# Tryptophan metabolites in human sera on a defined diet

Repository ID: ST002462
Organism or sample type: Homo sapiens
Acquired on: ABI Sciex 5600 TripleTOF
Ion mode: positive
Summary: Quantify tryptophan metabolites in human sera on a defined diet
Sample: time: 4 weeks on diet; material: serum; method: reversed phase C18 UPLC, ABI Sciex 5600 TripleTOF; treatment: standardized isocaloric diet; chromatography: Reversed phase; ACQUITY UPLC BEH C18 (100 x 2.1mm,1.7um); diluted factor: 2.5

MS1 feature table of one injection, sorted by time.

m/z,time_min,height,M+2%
210.134,6.40,1.9e2,-
239.151,6.40,1.2e2,-
156.118,6.40,1.1e2,-
125.978,6.40,8.6e1,-
174.130,6.40,5.6e1,-
224.095,6.40,4.9e1,-
179.124,6.44,5.1e2,-
236.192,6.44,5.0e2,-
151.125,6.44,4.4e2,-
161.112,6.44,2.1e2,-
254.164,6.44,2.1e2,-
209.101,6.44,1.7e2,-
261.158,6.44,1.7e2,-
369.389,6.44,1.3e2,-
141.005,6.44,1.1e2,-
182.104,6.44,1.1e2,-
171.164,6.44,9.6e1,-
101.950,6.44,9.5e1,-
137.999,6.44,9.1e1,-
104.078,6.44,8.7e1,-
200.092,6.44,8.3e1,-
178.104,6.44,8.2e1,-
132.113,6.44,8.0e1,-
279.151,6.44,6.4e1,-
172.116,6.48,7.6e1,-
91.512,6.48,5.4e1,-
111.976,6.48,3.8e1,-
299.180,6.52,4.5e2,-
211.153,6.52,3.8e2,-
153.105,6.52,2.4e2,-
218.133,6.52,2.3e2,-
279.124,6.52,2.2e2,-
131.980,6.52,2.0e2,-
242.170,6.52,2.0e2,-
137.073,6.52,1.5e2,-
138.069,6.52,1.2e2,-
154.981,6.52,1.0e2,-
171.013,6.56,3.2e2,-
72.941,6.56,1.9e2,-
141.081,6.56,7.6e1,-
335.163,6.59,4.0e2,-
313.180,6.59,3.5e2,-
140.081,6.59,2.6e2,-
234.005,6.59,2.0e2,-
237.191,6.59,1.9e2,-
206.107,6.59,1.6e2,-
107.958,6.59,1.5e2,-
124.049,6.59,9.0e1,-
115.950,6.59,6.5e1,-
125.106,6.63,2.1e2,-
161.027,6.63,1.7e2,-
251.153,6.63,1.1e2,-
154.104,6.63,5.5e1,-
132.015,6.63,5.4e1,-
421.289,6.67,3.5e2,-
193.141,6.67,2.5e2,-
234.115,6.67,2.2e2,-
384.345,6.67,2.1e2,-
261.157,6.67,1.8e2,-
187.111,6.67,1.5e2,-
323.180,6.67,1.1e2,-
351.344,6.67,1.0e2,-
160.111,6.67,1.0e2,-
150.038,6.67,7.3e1,-
130.019,6.67,4.5e1,-
218.951,6.67,4.2e1,-
109.110,6.71,5.5e2,-
151.090,6.71,1.7e2,-
177.108,6.71,1.4e2,-
56.052,6.71,1.2e2,-
113.069,6.71,1.0e2,-
177.070,6.71,6.4e1,-
347.243,6.75,6.0e2,-
173.096,6.75,5.3e2,-
181.103,6.75,4.0e2,-
155.084,6.75,3.6e2,-
281.164,6.75,1.5e2,-
355.112,6.75,1.2e2,-
265.132,6.75,1.1e2,-
183.119,6.79,5.9e2,-
325.258,6.79,2.2e2,-
186.167,6.79,2.0e2,-
199.049,6.79,1.5e2,-
327.114,6.79,1.5e2,-
237.137,6.79,1.2e2,-
168.122,6.79,6.1e1,-
101.067,6.79,4.7e1,-
212.186,6.79,4.4e1,-
371.144,6.82,3.2e2,-
211.119,6.82,3.2e2,-
392.331,6.82,2.0e2,-
182.102,6.82,1.8e2,-
133.113,6.82,1.8e2,-
197.138,6.82,1.5e2,-
266.140,6.82,1.3e2,-
150.142,6.82,1.2e2,-
170.111,6.82,1.2e2,-
125.997,6.82,1.1e2,-
371.358,6.82,1.1e2,-
355.146,6.82,1.1e2,-
138.990,6.82,9.5e1,-
182.980,6.82,8.7e1,-
102.099,6.82,8.1e1,-
123.127,6.82,6.7e1,-
98.969,6.86,5.3e2,-
121.111,6.86,4.6e2,-
139.124,6.86,4.5e2,-
149.106,6.86,4.2e2,-
138.140,6.86,4.1e2,-
99.957,6.86,7.2e1,-
145.943,6.90,6.3e2,-
149.037,6.90,6.0e2,-
97.974,6.90,5.9e2,-
99.976,6.90,5.4e2,-
114.100,6.90,5.2e2,-
186.974,6.90,4.8e2,-
205.107,6.90,4.6e2,-
208.966,6.90,4.5e2,-
128.962,6.90,4.2e2,-
136.073,6.90,4.2e2,-
119.095,6.90,4.2e2,-
236.963,6.90,4.1e2,-
80.055,6.90,4.0e2,-
114.980,6.90,3.7e2,-
245.164,6.90,3.3e2,-
155.097,6.90,3.2e2,-
203.073,6.90,3.0e2,-
313.181,6.90,3.0e2,-
108.089,6.90,2.9e2,-
225.279,6.90,2.9e2,-
279.188,6.90,2.8e2,-
372.143,6.90,2.7e2,-
129.080,6.90,2.7e2,-
117.969,6.90,2.5e2,-
123.091,6.90,2.5e2,-
162.012,6.90,2.4e2,-
127.050,6.90,2.3e2,-
227.151,6.90,2.2e2,-
91.061,6.90,2.2e2,-
94.972,6.90,2.1e2,-
145.064,6.90,1.9e2,-
253.134,6.90,1.9e2,-
136.125,6.90,1.9e2,-
104.015,6.90,1.8e2,-
113.116,6.90,1.8e2,-
97.960,6.90,1.8e2,-
279.150,6.90,1.8e2,-
102.961,6.90,1.7e2,-
128.079,6.90,1.7e2,-
163.090,6.90,1.6e2,-
206.102,6.90,1.5e2,-
143.046,6.90,1.5e2,-
185.112,6.90,1.5e2,-
84.953,6.90,1.4e2,-
84.050,6.90,1.4e2,-
112.085,6.90,1.4e2,-
99.051,6.90,1.3e2,-
132.078,6.90,1.2e2,-
82.020,6.90,1.2e2,-
111.053,6.90,1.1e2,-
81.944,6.90,7.7e1,-
142.098,6.90,7.6e1,-
138.000,6.90,7.5e1,-
120.092,6.90,7.0e1,-
100.939,6.90,6.4e1,-
213.133,6.98,1.1e2,-
258.914,6.98,7.5e1,-
86.102,6.98,6.2e1,-
193.103,7.02,1.5e2,-
251.211,7.02,1.4e2,-
83.945,7.02,4.6e1,-
149.058,7.05,2.8e2,-
199.114,7.05,2.8e2,-
235.119,7.05,2.3e2,-
341.135,7.05,2.0e2,-
184.902,7.05,1.7e2,-
177.109,7.05,1.4e2,-
367.345,7.05,1.4e2,-
225.982,7.05,1.4e2,-
142.979,7.05,1.2e2,-
141.001,7.05,1.2e2,-
301.107,7.05,1.1e2,-
144.114,7.05,1.1e2,-
110.017,7.05,1.1e2,-
154.104,7.05,1.0e2,-
145.048,7.05,9.8e1,-
174.093,7.05,8.1e1,-
208.123,7.05,7.6e1,-
105.079,7.05,7.5e1,-
247.920,7.05,6.4e1,-
153.142,7.09,4.0e2,-
135.128,7.09,1.8e2,-
223.119,7.09,1.1e2,-
270.309,7.09,9.4e1,-
133.040,7.09,6.9e1,-
243.148,7.09,6.7e1,-
195.139,7.09,6.5e1,-
124.051,7.09,5.9e1,-
133.942,7.09,5.4e1,-
229.165,7.13,2.7e2,-
188.088,7.13,2.3e2,-
167.122,7.13,1.6e2,-
167.933,7.13,1.5e2,-
383.337,7.13,1.4e2,-
264.185,7.13,1.4e2,-
336.165,7.13,1.1e2,-
369.292,7.13,1.1e2,-
386.322,7.13,1.1e2,-
146.947,7.13,9.2e1,-
215.993,7.13,8.8e1,-
87.951,7.13,6.8e1,-
391.274,7.17,5.6e2,-
189.107,7.17,1.6e2,-
256.182,7.17,8.6e1,-
172.009,7.17,7.5e1,-
252.185,7.21,2.8e2,-
73.950,7.21,2.0e2,-
249.135,7.21,1.7e2,-
129.064,7.21,1.7e2,-
221.139,7.21,1.7e2,-
195.157,7.21,1.5e2,-
113.044,7.21,1.4e2,-
171.160,7.21,1.1e2,-
225.988,7.21,1.0e2,-
85.000,7.21,7.6e1,-
221.211,7.21,7.3e1,-
132.056,7.25,3.8e2,-
233.001,7.25,3.5e2,-
134.073,7.25,2.4e2,-
317.229,7.25,1.1e2,-
184.118,7.25,5.8e1,-
112.085,7.25,4.6e1,-
191.126,7.28,1.3e2,-
223.087,7.28,7.5e1,-
239.262,7.28,7.5e1,-
226.205,7.28,6.3e1,-
118.947,7.32,9.0e1,-
101.948,7.32,7.3e1,-
269.163,7.36,4.0e2,-
235.120,7.36,3.4e2,-
293.170,7.36,2.9e2,-
225.135,7.36,2.6e2,-
187.079,7.36,2.5e2,-
315.210,7.36,2.4e2,-
167.088,7.36,2.3e2,-
120.091,7.36,2.0e2,-
122.974,7.36,1.9e2,-
153.072,7.36,1.8e2,-
138.067,7.36,1.6e2,-
235.158,7.36,1.6e2,-
289.194,7.36,1.6e2,-
138.991,7.36,1.5e2,-
115.949,7.36,1.2e2,-
156.081,7.36,1.2e2,-
181.139,7.36,1.0e2,-
349.222,7.36,9.6e1,-
113.069,7.36,9.4e1,-
165.076,7.36,8.6e1,-
143.095,7.36,6.8e1,-
103.964,7.36,5.3e1,-
109.109,7.40,5.6e2,-
155.121,7.40,5.1e2,-
269.166,7.40,1.9e2,-
253.131,7.40,1.9e2,-
178.140,7.40,3.4e1,-
153.104,7.44,5.7e2,-
107.094,7.44,4.5e2,-
135.092,7.44,4.3e2,-
143.119,7.44,3.8e2,-
151.089,7.44,2.9e2,-
139.087,7.44,1.5e2,-
121.073,7.48,1.5e2,-
435.308,7.51,5.0e2,-
179.123,7.51,3.8e2,-
195.932,7.51,3.6e2,-
83.054,7.51,3.5e2,-
220.203,7.51,3.2e2,-
157.981,7.51,2.5e2,-
237.135,7.51,2.3e2,-
136.126,7.51,2.3e2,-
383.337,7.51,1.7e2,-
141.000,7.51,1.7e2,-
227.151,7.51,1.6e2,-
155.018,7.51,1.5e2,-
94.072,7.51,1.3e2,-
182.979,7.51,1.1e2,-
105.961,7.51,9.6e1,-
143.047,7.51,8.4e1,-
115.099,7.51,5.0e1,-
59.052,7.55,7.1e1,-
257.162,7.59,4.1e2,-
351.193,7.59,3.4e2,-
111.090,7.59,3.3e2,-
207.122,7.59,2.6e2,-
223.156,7.59,2.6e2,-
221.211,7.59,2.4e2,-
118.132,7.59,2.0e2,-
172.150,7.59,2.0e2,-
351.344,7.59,1.7e2,-
242.168,7.59,1.7e2,-
195.142,7.59,1.6e2,-
225.282,7.59,1.6e2,-
146.072,7.59,1.5e2,-
279.187,7.59,1.4e2,-
213.131,7.59,1.3e2,-
144.995,7.59,9.8e1,-
132.975,7.59,9.4e1,-
170.096,7.59,8.8e1,-
162.071,7.59,8.1e1,-
186.138,7.59,5.6e1,-
77.043,7.59,5.6e1,-
127.086,7.59,5.3e1,-
361.261,7.63,5.7e2,-
123.127,7.63,4.6e2,-
151.126,7.63,4.4e2,-
133.112,7.63,4.1e2,-
391.328,7.63,3.9e2,-
81.075,7.63,3.6e2,-
265.133,7.63,3.3e2,-
371.144,7.63,2.5e2,-
85.070,7.63,2.3e2,-
413.319,7.63,2.0e2,-
91.061,7.63,1.9e2,-
177.105,7.63,1.3e2,-
295.184,7.63,1.1e2,-
384.344,7.63,1.0e2,-
355.149,7.63,1.0e2,-
105.078,7.63,1.0e2,-
79.059,7.63,9.0e1,-
182.102,7.63,5.7e1,-
211.155,7.67,5.1e2,-
123.090,7.67,2.7e2,-
156.079,7.67,1.7e2,-
141.105,7.67,1.7e2,-
210.135,7.67,5.2e1,-
155.121,7.71,5.2e2,-
300.249,7.71,2.3e2,-
209.101,7.71,1.0e2,-
205.080,7.74,5.4e2,-
195.931,7.74,4.3e2,-
237.136,7.74,3.6e2,-
84.966,7.74,3.4e2,-
140.105,7.74,2.6e2,-
117.968,7.74,2.6e2,-
131.978,7.74,2.2e2,-
188.084,7.74,2.0e2,-
100.085,7.74,1.8e2,-
341.132,7.74,1.8e2,-
90.952,7.74,1.7e2,-
98.991,7.74,1.6e2,-
126.066,7.74,1.3e2,-
163.090,7.74,1.1e2,-
116.080,7.74,1.0e2,-
258.915,7.74,1.0e2,-
142.135,7.74,9.4e1,-
138.992,7.74,9.3e1,-
393.340,7.74,6.3e1,-
81.942,7.74,5.7e1,-
199.114,7.78,2.9e2,-
183.095,7.78,1.8e2,-
132.014,7.78,1.2e2,-
177.144,7.78,9.9e1,-
184.113,7.78,6.9e1,-
138.000,7.78,6.7e1,-
170.113,7.78,6.4e1,-
133.039,7.78,5.5e1,-
118.950,7.78,4.0e1,-
72.086,7.78,3.4e1,-
141.971,7.82,3.7e2,-
479.340,7.82,3.4e2,-
355.106,7.82,2.9e2,-
241.278,7.82,2.4e2,-
125.106,7.82,2.1e2,-
213.167,7.82,2.1e2,-
293.167,7.82,1.7e2,-
171.095,7.82,1.7e2,-
129.080,7.82,1.5e2,-
90.514,7.82,1.4e2,-
110.969,7.82,1.3e2,-
85.948,7.82,1.2e2,-
162.012,7.82,1.1e2,-
128.079,7.82,9.4e1,-
111.127,7.82,9.4e1,-
197.101,7.82,8.3e1,-
100.120,7.82,7.7e1,-
174.097,7.82,6.3e1,-
83.945,7.82,4.3e1,-
144.009,7.82,4.3e1,-
170.135,7.86,4.0e2,-
69.998,7.86,1.8e2,-
235.119,7.86,1.6e2,-
87.050,7.86,6.2e1,-
125.978,7.86,5.0e1,-
311.184,7.90,3.8e2,-
172.150,7.90,3.4e2,-
157.137,7.90,3.0e2,-
193.140,7.90,2.8e2,-
121.111,7.90,2.4e2,-
372.146,7.90,2.2e2,-
56.968,7.90,1.9e2,-
